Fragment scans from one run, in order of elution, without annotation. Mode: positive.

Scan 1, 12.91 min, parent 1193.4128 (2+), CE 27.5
  184.0739=100
  185.0772=3
  186.0765=5
  198.0893=3
  204.0869=7
  504.3459=3
  507.4957=3
  582.0704=2
  605.5519=7
  612.1046=2
  627.5339=30
  628.5435=8
  648.6313=12
  666.6390=6
  751.5265=21
  752.5323=8
  788.6232=13
  789.6219=4
  810.6028=27
  811.6059=8
  826.5034=2
  852.7836=2
  1321.5510=3

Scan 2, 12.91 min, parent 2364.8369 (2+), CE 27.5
  346.4452=2
  400.3507=2
  409.5218=2
  507.3225=4
  534.8884=2
  627.5382=4
  788.6182=100
  789.6207=24
  802.6392=7
  810.6050=6
  1576.2247=28
  1577.2272=17
  1893.6079=3
  2607.6274=3
  2986.4993=3
  4080.4429=3

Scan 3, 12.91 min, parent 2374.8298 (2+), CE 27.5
  605.5518=8
  606.5570=3
  627.5351=34
  628.5381=13
  751.5271=47
  752.5306=17
  753.5363=3
  784.5798=4
  788.6166=34
  789.6219=10
  802.6359=7
  803.6265=3
  810.6010=100
  811.6016=36
  812.6087=6
  1576.2397=11
  1577.2123=5
  1598.2251=14
  1599.2084=12
  2253.2502=3
  2430.3989=3

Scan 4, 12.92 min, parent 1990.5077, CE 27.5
  146.9819=18
  165.4059=7
  184.0741=100
  185.2124=7
  187.9441=7
  198.0899=48
  198.1042=7
  245.5345=7
  301.5635=8
  504.3462=54
  506.3619=47
  507.3594=10
  578.4217=9
  605.5518=30
  613.6584=11
  627.5321=17
  665.4579=10
  752.5355=11
  767.4948=13
  768.4918=13
  807.5899=27
  808.0916=19
  811.6119=13
  826.5663=16
  1065.5753=11
  1201.4016=14
  1201.8989=25
  1754.9150=12

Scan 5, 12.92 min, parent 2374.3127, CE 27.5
  184.0739=100
  185.0773=5
  198.0896=11
  303.0850=5
  317.8256=6
  349.0844=5
  455.0042=5
  490.3706=6
  534.5472=6
  605.5520=11
  627.5335=55
  628.5408=21
  697.7253=7
  748.3857=6
  751.5277=41
  752.5338=14
  810.6002=55
  811.6054=14
  1265.1771=8
  1508.3088=7
  1608.9320=8

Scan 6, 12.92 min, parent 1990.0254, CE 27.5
  146.9821=12
  173.1312=8
  173.1467=7
  184.0740=100
  185.0764=10
  198.0892=36
  228.4382=8
  299.6606=8
  356.1771=9
  504.3458=53
  506.3625=42
  507.3644=11
  515.1133=11
  605.5568=26
  627.5352=21
  665.4585=21
  666.2813=12
  751.5223=15
  767.4980=13
  807.5845=18
  810.6069=16
  826.5692=19
  950.5577=11
  1201.4008=15
  1201.9060=19
  1202.4185=18
  1411.3948=12
  1474.8617=11

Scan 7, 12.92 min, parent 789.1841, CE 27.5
  86.0967=4
  184.0741=100
  185.0774=3

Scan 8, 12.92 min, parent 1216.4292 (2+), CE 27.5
  198.0899=5
  206.3601=4
  219.2439=5
  358.9135=5
  605.5551=28
  606.5611=8
  627.5361=78
  628.5341=23
  650.5866=100
  651.5960=33
  751.5253=61
  752.5377=18
  774.5787=72
  775.5812=23
  810.6011=80
  811.6064=27
  833.6562=37
  834.6534=21
  999.9188=6

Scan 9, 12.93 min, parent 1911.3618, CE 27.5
  184.0740=100
  187.6504=5
  221.7393=5
  423.8930=7
  424.1703=7
  556.4391=9
  788.6241=11
  1118.5483=8
  1478.9572=8

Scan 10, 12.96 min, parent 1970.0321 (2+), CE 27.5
  276.2242=3
  279.2714=3
  524.3777=4
  618.1649=3
  788.6194=100
  788.7604=5
  789.6221=41
  810.6058=6
  1338.1250=4
  1397.7710=4
  1562.1777=5
  1576.2313=30
  1577.2341=15
  1765.6481=4

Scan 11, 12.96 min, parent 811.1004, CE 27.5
  86.0967=31
  91.9534=8
  95.0860=3
  146.9822=93
  164.9931=2
  184.0739=100
  467.2536=3
  605.5527=16
  606.5515=3
  627.5345=32
  628.5345=6
  751.5307=6
  752.5248=2

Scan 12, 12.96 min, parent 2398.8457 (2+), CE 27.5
  507.2034=2
  605.5524=12
  606.5573=4
  627.5343=48
  628.5365=14
  650.5857=14
  651.5920=5
  751.5276=51
  752.5299=14
  774.5775=20
  775.5910=7
  802.6332=4
  810.6006=100
  811.6029=33
  812.6032=4
  833.6552=17
  834.6573=6
  1598.2225=10
  1599.2157=9
  1600.2375=2
  1621.2502=3

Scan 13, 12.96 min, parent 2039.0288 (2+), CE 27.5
  357.5313=3
  451.8554=3
  495.5091=3
  605.5543=16
  606.5533=6
  627.5332=47
  628.5330=17
  629.5444=3
  643.9859=3
  650.5895=23
  651.5903=5
  711.8822=3
  751.5268=48
  752.5300=17
  774.5799=23
  775.5839=10
  776.5724=3
  810.5995=100
  811.6056=44
  812.6087=7
  833.6514=20
  834.6516=9
  1598.2035=9
  1599.1899=7
  1600.2159=5
  1926.8502=4
  2383.2239=4
  2632.6316=4

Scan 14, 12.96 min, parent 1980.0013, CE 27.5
  146.9822=87
  169.0307=10
  184.0740=88
  198.0894=18
  201.7030=12
  244.3302=12
  251.1201=10
  297.3188=11
  605.5550=38
  627.5359=100
  628.5413=52
  751.5215=61
  752.5294=20
  810.6012=99
  811.6038=54
  1702.6893=18

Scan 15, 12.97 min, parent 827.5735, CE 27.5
  86.0966=6
  162.9560=5
  184.0739=100
  185.0774=12

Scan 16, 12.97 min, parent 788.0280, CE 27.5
  86.0966=4
  184.0740=100

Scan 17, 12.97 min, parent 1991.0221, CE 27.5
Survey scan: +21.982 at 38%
  139.7190=10
  146.9817=41
  162.7980=11
  184.0739=85
  198.0893=31
  209.3061=13
  215.6289=12
  243.7921=12
  364.7812=16
  504.3471=50
  505.3508=16
  506.3649=19
  605.5519=38
  627.5319=100
  628.5359=27
  650.5874=21
  729.9888=16
  751.5265=70
  808.1105=19
  810.6050=65
  959.6607=17
  1085.8575=19
  1651.9680=22

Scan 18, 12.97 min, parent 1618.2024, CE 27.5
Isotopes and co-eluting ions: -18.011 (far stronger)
  146.0498=10
  146.9818=45
  162.9556=12
  176.7753=13
  184.0737=100
  199.1430=14
  221.7096=13
  489.1667=17
  519.5318=20
  527.4668=16
  605.5618=21
  627.5393=62
  751.5301=46
  752.5341=19
  810.6097=24

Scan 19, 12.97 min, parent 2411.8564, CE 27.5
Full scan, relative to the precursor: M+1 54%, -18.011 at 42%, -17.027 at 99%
  184.0740=30
  190.6437=6
  198.0896=26
  207.4039=6
  218.3446=7
  229.5354=8
  249.2745=8
  605.5565=32
  606.5551=16
  627.5355=100
  628.5377=49
  650.5825=47
  651.5963=31
  751.5288=74
  752.5279=39
  774.5834=32
  775.5874=26
  776.5807=14
  810.6033=99
  811.6012=71
  812.6159=16
  833.6562=24
  834.6616=19
  1104.4952=12
  1823.9822=12

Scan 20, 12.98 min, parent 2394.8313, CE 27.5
  184.0738=45
  198.0891=15
  203.7210=8
  344.6941=9
  454.6248=10
  512.8840=10
  541.7822=9
  605.5568=24
  627.5330=100
  628.5407=23
  650.5899=26
  751.5288=52
  752.5385=29
  774.5807=12
  775.5927=11
  810.6012=87
  811.6016=44
  840.2896=10
  1547.2260=13

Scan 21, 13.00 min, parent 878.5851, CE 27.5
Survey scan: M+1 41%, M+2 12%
  86.0966=29
  91.9490=3
  91.9550=2
  146.9822=100
  467.2534=3
  605.5522=26
  627.5347=70
  751.5272=34
  810.6008=26

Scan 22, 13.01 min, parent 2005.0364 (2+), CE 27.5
  467.2543=2
  605.5519=20
  606.5514=6
  627.5345=65
  628.5370=20
  629.5460=3
  650.5870=31
  651.5956=12
  751.5269=54
  752.5327=23
  753.5405=4
  774.5806=26
  775.5874=12
  776.5764=2
  802.6382=2
  810.6000=100
  811.6038=42
  812.6093=8
  833.6533=23
  834.6492=10
  835.6620=2
  1598.1952=4
  1599.2102=6
  1600.2288=3

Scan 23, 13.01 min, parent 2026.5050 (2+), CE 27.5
  605.5519=10
  606.5568=3
  627.5342=46
  628.5386=11
  751.5269=50
  752.5316=9
  802.6372=4
  810.6011=100
  811.6036=22
  812.6152=2
  1598.1980=13
  1599.2196=5

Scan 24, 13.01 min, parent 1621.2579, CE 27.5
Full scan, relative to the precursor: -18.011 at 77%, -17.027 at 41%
  146.9822=24
  184.0732=3
  188.3172=2
  198.0891=8
  234.2475=2
  605.5533=14
  610.5947=4
  627.5318=42
  649.0562=3
  650.5872=100
  751.5262=21
  774.5797=61
  810.6012=24
  833.6535=27

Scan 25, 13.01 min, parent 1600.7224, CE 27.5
  125.0003=4
  146.9822=34
  184.0739=100
  185.0776=5
  198.0895=5
  605.5526=9
  606.5551=11
  607.5604=4
  627.5345=24
  628.5377=28
  629.5400=12
  751.5262=14
  752.5303=17
  753.5338=8
  810.6003=11
  811.6036=17
  812.6077=11

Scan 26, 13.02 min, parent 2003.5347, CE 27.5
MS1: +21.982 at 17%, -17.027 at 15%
  146.9823=53
  171.1840=7
  184.0733=30
  198.0893=19
  283.2730=10
  413.8546=10
  605.5563=38
  627.5352=100
  628.5338=17
  650.5875=57
  751.5243=80
  774.5836=43
  810.6038=68
  1968.7812=12

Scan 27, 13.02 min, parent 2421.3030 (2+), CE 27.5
  366.3145=4
  605.5538=9
  627.5346=36
  628.5411=16
  751.5245=51
  752.5269=21
  810.6005=100
  810.7487=8
  811.6037=41
  1598.2328=8
  1599.2261=12
  3254.3870=7
  3305.3926=7
  4121.4907=7

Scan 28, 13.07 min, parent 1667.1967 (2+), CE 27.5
  605.5522=12
  606.5551=7
  627.5349=59
  628.5366=29
  741.9533=2
  751.5269=51
  752.5289=28
  810.6006=100
  811.6032=58
  1200.9972=3
  1598.2299=4
  1599.2091=8
  1755.0704=3
  1807.7012=2
  2607.1294=3
  2715.1184=3

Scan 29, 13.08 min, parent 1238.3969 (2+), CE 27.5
  467.2562=5
  605.5526=25
  606.5582=6
  627.5344=74
  628.5364=19
  717.3141=2
  751.5270=69
  752.5323=19
  810.6002=100
  811.6053=28
  1598.1984=2
  1599.2476=2

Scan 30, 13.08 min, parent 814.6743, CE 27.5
  86.0966=4
  184.0740=100

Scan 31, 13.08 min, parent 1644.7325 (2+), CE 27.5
  309.6046=7
  605.5576=25
  627.5347=71
  628.5400=25
  650.5883=40
  651.5976=15
  751.5273=66
  752.5339=13
  765.2057=9
  774.5764=52
  775.5829=20
  810.6027=100
  811.6091=61
  833.6555=33
  834.6445=15

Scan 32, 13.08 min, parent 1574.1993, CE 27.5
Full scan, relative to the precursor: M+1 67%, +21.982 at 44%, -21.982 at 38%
  144.8091=4
  146.9818=13
  155.6649=4
  178.6149=3
  184.0739=100
  486.9600=6
  1309.9629=8

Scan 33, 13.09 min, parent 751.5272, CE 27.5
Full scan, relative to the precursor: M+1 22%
  79.0399=6
  91.9466=8
  91.9519=30
  142.9055=7
  146.9821=100
  181.9978=7
  194.9986=8
  258.0309=7
  367.9583=9
  472.0902=8
  605.5540=12
  627.5420=16

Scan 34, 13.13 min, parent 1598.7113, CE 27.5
  146.9822=61
  184.0739=5
  198.0894=8
  467.2547=5
  605.5521=34
  627.5344=100
  628.5374=6
  751.5275=61
  752.5322=5
  810.6010=57
  811.6042=5

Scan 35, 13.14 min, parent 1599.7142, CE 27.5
  146.9821=100
  147.9852=2
  184.0738=61
  188.0082=3
  198.0894=11
  265.2515=2
  467.2565=5
  469.2715=3
  605.5520=34
  606.5550=27
  607.5616=3
  627.4277=3
  627.5339=95
  627.6399=3
  628.5372=79
  629.5394=4
  751.5262=56
  752.5299=47
  753.5281=4
  810.5992=51
  811.6044=50
  812.6072=3
  1331.7225=2

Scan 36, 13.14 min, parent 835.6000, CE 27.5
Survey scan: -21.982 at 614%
  86.0966=66
  87.1000=10
  87.9475=7
  91.9531=24
  146.9822=100
  147.9869=7
  150.0544=6
  169.1222=7
  181.9792=6
  184.0739=85
  185.0789=8
  279.9681=7
  352.8800=8
  651.5938=16
  652.5877=75
  776.5720=29

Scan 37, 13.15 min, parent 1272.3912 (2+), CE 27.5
  247.7559=6
  252.4630=7
  338.7463=8
  370.2963=7
  520.8732=8
  605.5555=20
  627.5357=69
  628.5418=21
  657.8867=9
  751.4030=9
  751.5273=47
  752.5332=20
  778.2386=8
  810.6008=100
  811.5906=33
  836.6292=9
  1132.0686=10
  1337.6326=11
  1980.2528=9

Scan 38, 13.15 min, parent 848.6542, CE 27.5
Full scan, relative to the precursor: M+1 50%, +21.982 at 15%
  86.0967=10
  91.9519=6
  146.9821=12
  184.0739=100
  185.0780=2
  643.5634=3
  665.5495=11
  789.5351=3

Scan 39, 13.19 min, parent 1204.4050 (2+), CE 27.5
  169.4341=3
  199.2805=3
  201.2191=3
  210.2028=4
  292.1147=4
  328.2223=4
  417.7480=5
  467.2540=5
  506.7963=5
  603.1767=4
  605.5526=34
  606.5636=7
  627.5346=100
  628.5383=30
  751.5270=70
  752.5307=24
  810.6021=91
  811.6026=26
  812.6111=6
  1805.3782=6

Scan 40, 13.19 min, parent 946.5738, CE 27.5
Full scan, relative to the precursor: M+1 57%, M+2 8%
  86.0967=32
  88.0812=5
  91.9517=25
  142.8433=6
  146.9822=100
  359.8871=7
  519.4537=7
  556.0518=6
  605.5545=27
  627.5344=80
  751.5284=39
  810.5933=28

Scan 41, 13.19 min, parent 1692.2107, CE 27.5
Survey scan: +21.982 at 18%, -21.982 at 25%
  144.9872=12
  146.9818=100
  152.4909=15
  370.2812=20
  627.5345=55
  628.5408=46
  653.5506=80
  751.5295=54
  752.5271=28
  777.5440=38
  778.5477=34
  810.6072=48
  811.6016=31
  826.4005=24
  836.6083=39
  909.8925=27
  1169.8197=33
  1674.2734=26

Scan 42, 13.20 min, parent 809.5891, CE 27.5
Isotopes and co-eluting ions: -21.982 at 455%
  73.9233=5
  86.0966=35
  91.9536=18
  146.9823=77
  184.0741=100
  185.0770=8
  222.9881=6
  400.7699=5
  409.2903=5
  604.5353=10
  624.5764=8
  625.5790=7
  626.5881=49
  628.5592=7
  750.5658=17

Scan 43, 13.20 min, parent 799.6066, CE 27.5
  86.0968=4
  91.9513=3
  184.0739=100
  185.0776=14

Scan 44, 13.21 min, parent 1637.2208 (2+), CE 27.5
  262.1099=27
  653.5491=44
  751.5359=40
  810.6005=100
  811.6051=54
  931.9442=36

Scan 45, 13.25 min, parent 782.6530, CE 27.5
  86.0966=11
  91.9484=3
  91.9543=3
  146.9822=28
  184.0738=100
  236.2393=3
  264.2694=11
  577.5218=5
  599.4952=9

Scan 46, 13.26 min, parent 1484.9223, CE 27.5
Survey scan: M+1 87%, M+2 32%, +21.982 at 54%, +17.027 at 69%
  126.0553=70
  138.0556=34
  144.0663=27
  186.0764=77
  204.0877=100
  262.2536=30
  290.0907=19
  385.9259=21
  416.2090=19
  632.6342=77
  665.8374=20
  786.4552=20
  848.3455=21
  1053.1763=20
  1172.3580=21
  1302.8037=20

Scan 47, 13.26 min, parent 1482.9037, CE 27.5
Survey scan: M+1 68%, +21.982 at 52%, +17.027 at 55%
  126.0559=33
  138.0555=18
  146.9818=23
  186.0766=72
  204.0871=100
  262.2543=62
  535.6873=20

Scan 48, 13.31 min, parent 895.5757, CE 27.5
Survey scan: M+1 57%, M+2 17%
  86.0965=15
  91.9520=48
  124.9678=10
  146.9822=100
  156.0595=12
  258.1296=10
  377.0994=12
  452.4746=11
  455.2271=11
  502.1567=12
  605.5507=18
  627.5316=59
  657.4540=13
  736.5548=12
  751.5201=52
  778.5524=13
  810.5948=33

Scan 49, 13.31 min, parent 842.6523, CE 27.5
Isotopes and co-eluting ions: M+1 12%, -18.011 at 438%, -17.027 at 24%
  86.0967=6
  91.9493=9
  184.0739=100
  185.0778=19
  186.0789=9
  186.1556=3
  211.8414=2
  620.4010=2

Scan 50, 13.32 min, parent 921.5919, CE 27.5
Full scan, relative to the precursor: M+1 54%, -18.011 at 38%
  86.0969=35
  91.9500=53
  91.9550=17
  106.9600=16
  146.9825=100
  169.8959=18
  398.4052=15
  456.3791=17
  653.5546=74
  777.5397=23
  836.6080=31

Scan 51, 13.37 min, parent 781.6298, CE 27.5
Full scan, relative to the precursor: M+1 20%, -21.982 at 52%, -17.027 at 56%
  86.0968=8
  91.9516=12
  127.8606=3
  146.9822=9
  184.0739=100
  185.0777=8
  231.0717=3
  306.3403=3
  411.4418=3
  431.7185=3
  598.5623=4

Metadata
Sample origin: Mus musculus
MS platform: Thermo Q Exactive Orbitrap
Sample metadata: medium: linoleic acid-enriched diet; treatment: dimethyl fumarate; material: blood plasma; chromatography: Reversed phase; Thermo Acclaim C30 (150 x 2.1mm,3um); sample source: Plasma; diet: LA
Study: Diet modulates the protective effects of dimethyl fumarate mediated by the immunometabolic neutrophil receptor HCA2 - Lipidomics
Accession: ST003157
